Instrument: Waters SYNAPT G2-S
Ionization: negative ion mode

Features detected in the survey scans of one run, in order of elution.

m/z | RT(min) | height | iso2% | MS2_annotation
446.896 | 0.63 | 3.5e3 | - |
173.008 | 0.77 | 1.2e5 | - |
216.908 | 0.77 | 5.7e4 | - |
117.019 | 0.77 | 1.3e4 | - |
101.024 | 0.77 | 3.2e3 | - |
191.019 | 0.86 | 1.9e6 | 1 | Citric acid, C6H8O7 [M-H]-
111.009 | 0.86 | 7.2e5 | 1 |
129.019 | 0.86 | 6.0e4 | - |
254.979 | 0.86 | 4.1e4 | - |
124.991 | 0.86 | 2.5e4 | - |
147.029 | 0.86 | 1.1e4 | - |
175.024 | 0.86 | 8.6e3 | - |
133.050 | 0.86 | 3.1e3 | - |
167.020 | 0.92 | 4.0e5 | - | C5H4N4O3 [M-H]-
194.926 | 0.92 | 8.5e3 | - |
336.855 | 0.92 | 8.5e3 | - |
428.044 | 0.92 | 4.8e3 | - |
243.061 | 0.92 | 4.6e3 | - |
216.032 | 0.92 | 2.7e3 | - |
405.022 | 1.00 | 1.0e5 | - |
310.965 | 1.00 | 4.5e4 | 6 |
249.005 | 1.00 | 1.3e4 | - |
324.068 | 1.00 | 1.1e4 | - |
430.912 | 1.00 | 8.6e3 | - |
540.941 | 1.00 | 5.1e3 | - |
442.977 | 1.00 | 5.1e3 | - |
436.993 | 1.00 | 4.9e3 | - |
446.885 | 1.00 | 2.9e3 | - |
188.001 | 1.06 | 2.2e4 | 6 |
332.947 | 1.06 | 1.5e4 | - |
427.004 | 1.06 | 1.3e4 | - |
128.035 | 1.06 | 1.2e4 | - |
452.894 | 1.06 | 3.8e3 | - |
448.985 | 1.06 | 3.6e3 | - |
108.046 | 1.06 | 2.8e3 | - |
205.034 | 1.12 | 1.1e4 | - |
387.013 | 1.12 | 7.4e3 | - |
188.056 | 1.12 | 4.6e3 | - |
359.094 | 1.12 | 3.6e3 | - |
248.966 | 1.12 | 3.2e3 | - |
194.959 | 1.12 | 3.0e3 | - |
222.990 | 1.20 | 1.7e5 | - |
383.114 | 1.20 | 4.0e4 | 4 |
221.065 | 1.20 | 3.6e4 | - |
279.070 | 1.20 | 5.0e3 | - |
342.041 | 1.20 | 4.2e3 | - |
236.967 | 1.20 | 3.9e3 | - |
285.059 | 1.20 | 3.9e3 | - |
381.044 | 1.20 | 3.8e3 | - |
503.061 | 1.20 | 3.5e3 | - |
260.021 | 1.26 | 6.5e4 | - | C9H10NO6S-
225.062 | 1.26 | 3.0e4 | - |
214.017 | 1.26 | 1.9e4 | - |
282.003 | 1.26 | 1.8e4 | - | C9H9NNaO6S-
161.045 | 1.26 | 1.5e4 | - |
117.019 | 1.26 | 1.3e4 | - |
301.052 | 1.26 | 6.8e3 | - |
418.104 | 1.26 | 4.2e3 | - |
379.967 | 1.26 | 3.7e3 | - |
211.046 | 1.26 | 3.3e3 | - |
319.063 | 1.34 | 4.2e4 | - |
192.980 | 1.34 | 3.6e4 | - |
263.021 | 1.34 | 2.5e4 | 2 |
173.092 | 1.34 | 5.7e3 | - |
341.045 | 1.34 | 4.8e3 | - |
216.106 | 1.34 | 3.7e3 | - |
257.075 | 1.34 | 2.6e3 | - |
152.072 | 1.39 | 3.1e3 | - |
163.060 | 1.39 | 3.1e3 | - |
379.155 | 1.39 | 2.7e3 | - |
232.027 | 1.47 | 3.2e4 | 4 | C8H10NO5S-
205.034 | 1.47 | 1.5e4 | - |
188.985 | 1.47 | 1.5e4 | - |
125.024 | 1.47 | 5.8e3 | - |
103.040 | 1.47 | 5.8e3 | - |
229.068 | 1.47 | 5.3e3 | - |
324.068 | 1.53 | 4.6e4 | - |
328.041 | 1.53 | 1.9e4 | - |
188.001 | 1.53 | 1.8e4 | - |
230.113 | 1.53 | 9.4e3 | - |
280.026 | 1.53 | 8.3e3 | - |
392.053 | 1.53 | 4.7e3 | - |
182.045 | 1.59 | 3.1e4 | - |
204.980 | 1.59 | 2.3e4 | - | C6H5O6S-
138.056 | 1.59 | 1.5e4 | - |
289.053 | 1.59 | 1.2e4 | - |
142.050 | 1.59 | 1.2e4 | - |
202.017 | 1.59 | 9.0e3 | - |
217.070 | 1.59 | 5.2e3 | - |
311.035 | 1.59 | 3.0e3 | - |
215.102 | 1.67 | 3.1e4 | - |
319.063 | 1.67 | 2.9e4 | - |
180.052 | 1.67 | 2.2e4 | - |
173.092 | 1.67 | 3.1e3 | - |
231.050 | 1.67 | 2.7e3 | - |
181.036 | 1.73 | 6.9e5 | - |
385.057 | 1.73 | 6.4e4 | - |
383.114 | 1.73 | 4.7e4 | - |
138.031 | 1.73 | 2.6e4 | - |
300.982 | 1.73 | 5.9e3 | - |
